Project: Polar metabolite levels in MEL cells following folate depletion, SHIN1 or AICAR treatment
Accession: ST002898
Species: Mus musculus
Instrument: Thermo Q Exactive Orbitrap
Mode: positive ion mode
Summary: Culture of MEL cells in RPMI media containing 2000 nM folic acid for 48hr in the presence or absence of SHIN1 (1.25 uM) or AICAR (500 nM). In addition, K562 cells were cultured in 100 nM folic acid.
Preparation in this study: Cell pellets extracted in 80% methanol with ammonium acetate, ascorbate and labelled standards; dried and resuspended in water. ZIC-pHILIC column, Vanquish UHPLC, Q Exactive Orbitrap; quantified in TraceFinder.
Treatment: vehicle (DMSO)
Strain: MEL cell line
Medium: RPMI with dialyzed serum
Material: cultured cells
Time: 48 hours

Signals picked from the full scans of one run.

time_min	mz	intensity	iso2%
6.10	217.082	2.6e6	-
6.12	113.071	8.9e6	-
6.12	171.077	4.0e6	-
6.12	127.050	3.4e6	-
6.12	259.093	2.5e6	-
6.14	307.114	3.9e6	-
6.17	102.055	1.7e7	-
6.19	277.103	3.1e6	-
6.22	125.071	4.6e6	-
6.22	131.082	3.5e6	-
6.22	192.051	2.4e6	-
6.24	173.056	8.9e6	-
6.24	292.114	4.4e6	4
6.24	138.076	3.0e6	-
6.24	143.082	2.3e6	-
6.26	142.098	5.4e6	-
6.29	120.066	3.6e7	-
6.36	125.071	6.6e6	-
6.38	203.103	3.0e8	-
6.38	102.055	3.3e7	-
6.38	156.072	7.2e6	-
6.38	185.092	6.6e6	-
6.38	150.059	2.1e6	-
6.43	142.098	6.4e6	-
6.46	119.082	2.2e6	-
6.50	125.071	5.1e6	-
6.53	143.082	2.9e6	-
6.55	222.097	5.6e6	-
6.55	341.156	2.6e6	-
6.58	186.076	2.1e6	-
6.60	159.077	4.4e7	-
6.60	204.087	4.9e6	-
6.62	141.066	3.0e7	-
6.62	244.079	2.8e6	-
6.62	123.055	2.3e6	-
6.62	230.103	2.3e6	-
6.72	102.055	2.0e7	-
6.72	212.095	1.9e7	-
6.89	146.045	2.8e6	-
6.99	202.119	1.2e7	-
